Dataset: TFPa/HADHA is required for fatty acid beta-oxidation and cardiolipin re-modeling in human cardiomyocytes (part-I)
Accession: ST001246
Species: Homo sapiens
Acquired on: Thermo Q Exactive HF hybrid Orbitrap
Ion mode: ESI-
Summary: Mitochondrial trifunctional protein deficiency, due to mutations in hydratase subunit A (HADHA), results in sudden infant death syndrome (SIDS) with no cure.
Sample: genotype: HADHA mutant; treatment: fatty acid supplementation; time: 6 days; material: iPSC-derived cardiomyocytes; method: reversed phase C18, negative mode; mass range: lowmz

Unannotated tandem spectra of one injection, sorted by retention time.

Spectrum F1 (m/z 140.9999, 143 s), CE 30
#m/z (Th)|abundance
117.8746|87
114.0088|100

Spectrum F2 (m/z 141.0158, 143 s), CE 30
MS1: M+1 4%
#m/z (Th)|abundance
141.0197|100
114.0088|24

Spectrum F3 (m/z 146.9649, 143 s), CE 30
#m/z (Th)|abundance
144.0281|100
127.7894|79
122.2374|90
82.3991|77
81.8836|82
80.7920|81
73.5376|78

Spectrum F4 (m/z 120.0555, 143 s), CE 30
#m/z (Th)|abundance
120.0555|100
100.8943|6

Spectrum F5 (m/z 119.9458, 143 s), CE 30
#m/z (Th)|abundance
80.3384|100
75.6646|93

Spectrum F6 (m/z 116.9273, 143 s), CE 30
#m/z (Th)|abundance
116.9272|100
99.9246|22
90.0083|3

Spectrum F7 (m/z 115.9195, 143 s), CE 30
#m/z (Th)|abundance
115.9195|100
99.9242|14
89.0134|74

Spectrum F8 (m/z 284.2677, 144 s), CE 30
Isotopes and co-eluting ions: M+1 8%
#m/z (Th)|abundance
284.2677|100
202.0247|1
178.9099|4
131.8400|1
125.8796|1
119.9459|2
73.9876|1

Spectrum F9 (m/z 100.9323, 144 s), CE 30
#m/z (Th)|abundance
100.9323|100
83.9293|1

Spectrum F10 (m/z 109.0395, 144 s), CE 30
#m/z (Th)|abundance
109.0396|100
101.5660|9
82.0287|19

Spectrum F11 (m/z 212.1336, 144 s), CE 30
#m/z (Th)|abundance
156.0115|20
148.1122|100
146.0966|43
141.0003|28
136.0424|22
134.0271|7
92.0493|29

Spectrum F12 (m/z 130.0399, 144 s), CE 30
#m/z (Th)|abundance
130.0396|100
125.1855|12
119.0611|13
89.0134|49
82.8256|12
78.7210|13
73.3638|11

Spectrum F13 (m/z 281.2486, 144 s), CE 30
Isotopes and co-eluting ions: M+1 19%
#m/z (Th)|abundance
281.3217|1
281.3068|1
281.2485|100
281.1738|1
281.1553|1

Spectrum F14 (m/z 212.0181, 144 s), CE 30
#m/z (Th)|abundance
212.0157|5
156.0115|20
148.1122|100
146.0964|43
141.0005|29
136.0427|23
92.0493|28

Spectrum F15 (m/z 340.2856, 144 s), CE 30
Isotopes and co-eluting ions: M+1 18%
#m/z (Th)|abundance
332.8752|100
332.1074|95
280.0029|94
104.1125|93

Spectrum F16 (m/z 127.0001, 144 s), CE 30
#m/z (Th)|abundance
75.9352|100
72.6012|89
72.4307|91
70.2417|89

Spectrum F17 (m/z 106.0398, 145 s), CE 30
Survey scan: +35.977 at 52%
#m/z (Th)|abundance
106.0399|100
94.1298|4
90.0082|3

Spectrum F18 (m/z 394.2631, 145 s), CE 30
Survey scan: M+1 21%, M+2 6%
#m/z (Th)|abundance
342.7817|25
304.2529|22
215.0401|100
215.0152|56

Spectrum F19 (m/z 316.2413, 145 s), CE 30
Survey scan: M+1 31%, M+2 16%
#m/z (Th)|abundance
276.6086|68
259.6752|65
256.0807|100
220.7261|90
184.0436|81

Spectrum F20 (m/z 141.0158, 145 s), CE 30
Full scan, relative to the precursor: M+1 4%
#m/z (Th)|abundance
141.0198|100
106.9248|24
95.7443|24

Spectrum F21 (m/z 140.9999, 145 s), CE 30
#m/z (Th)|abundance
90.9641|100

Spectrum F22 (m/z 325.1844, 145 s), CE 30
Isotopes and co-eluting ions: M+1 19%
#m/z (Th)|abundance
325.1844|100
183.0113|4
161.0096|2

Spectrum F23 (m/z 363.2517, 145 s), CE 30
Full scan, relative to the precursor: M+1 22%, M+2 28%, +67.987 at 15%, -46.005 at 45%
#m/z (Th)|abundance
363.2518|20
281.2486|100
198.9528|2
116.9712|2

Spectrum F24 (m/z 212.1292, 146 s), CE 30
#m/z (Th)|abundance
156.0115|19
148.1122|100
146.0965|46
141.0003|31
136.0425|19
134.0268|5
92.0493|29

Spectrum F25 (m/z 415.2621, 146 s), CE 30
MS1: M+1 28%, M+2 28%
#m/z (Th)|abundance
215.1218|61
215.0979|100
149.8497|27
109.1062|27
86.0094|31

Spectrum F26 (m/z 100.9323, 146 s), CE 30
#m/z (Th)|abundance
100.9323|100
73.0838|1

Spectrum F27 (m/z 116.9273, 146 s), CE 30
#m/z (Th)|abundance
116.9273|100
99.9246|21
90.0085|1

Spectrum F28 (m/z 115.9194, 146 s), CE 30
#m/z (Th)|abundance
115.9195|100
99.9247|23
89.0136|37

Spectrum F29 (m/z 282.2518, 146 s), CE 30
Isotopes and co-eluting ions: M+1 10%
#m/z (Th)|abundance
282.3253|1
282.3091|1
282.2522|100
282.1579|1

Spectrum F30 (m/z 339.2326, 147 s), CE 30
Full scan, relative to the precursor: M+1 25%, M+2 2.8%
#m/z (Th)|abundance
339.2354|100
281.2481|2
174.9919|2
163.1119|79

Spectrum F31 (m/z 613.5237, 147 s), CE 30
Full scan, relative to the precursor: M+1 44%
#m/z (Th)|abundance
281.2487|100
281.2207|2
214.8513|4
214.8264|1

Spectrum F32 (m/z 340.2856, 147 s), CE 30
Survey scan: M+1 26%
#m/z (Th)|abundance
210.7609|2
164.1153|95
163.1121|100
85.0624|2
85.0575|3

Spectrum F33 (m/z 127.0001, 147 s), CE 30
#m/z (Th)|abundance
114.8848|98
106.1334|100
92.4083|89

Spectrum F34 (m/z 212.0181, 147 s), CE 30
#m/z (Th)|abundance
156.0117|22
148.1122|100
146.0965|43
141.0007|31
136.0427|22
92.0494|29

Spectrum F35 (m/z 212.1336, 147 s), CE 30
#m/z (Th)|abundance
156.0116|22
148.1122|100
146.0965|48
141.0004|31
136.0427|23
134.0271|6
92.0493|28

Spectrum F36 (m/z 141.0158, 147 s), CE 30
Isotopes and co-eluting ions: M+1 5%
#m/z (Th)|abundance
141.0194|100
102.6272|41
91.5036|44

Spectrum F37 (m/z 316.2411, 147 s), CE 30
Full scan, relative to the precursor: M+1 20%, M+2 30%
#m/z (Th)|abundance
250.2985|16
232.6997|18
214.6588|100
184.0428|32
166.5024|20
144.2314|16
128.6182|17
83.2923|17
76.6126|16

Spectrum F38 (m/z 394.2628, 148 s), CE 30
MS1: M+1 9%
#m/z (Th)|abundance
236.4740|90
220.7194|100
220.6979|82
132.9537|63
86.0771|65

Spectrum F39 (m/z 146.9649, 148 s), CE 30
#m/z (Th)|abundance
139.0681|83
131.0399|100
128.0249|99
119.9181|91
111.0958|95
103.9945|85
99.9434|78
90.9354|90
89.9995|83
88.8771|79
84.0789|93
82.1060|80
81.8987|70
72.9232|78

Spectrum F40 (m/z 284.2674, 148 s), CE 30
#m/z (Th)|abundance
284.2674|100
178.9105|1
119.9457|1
115.8811|1
101.0917|1
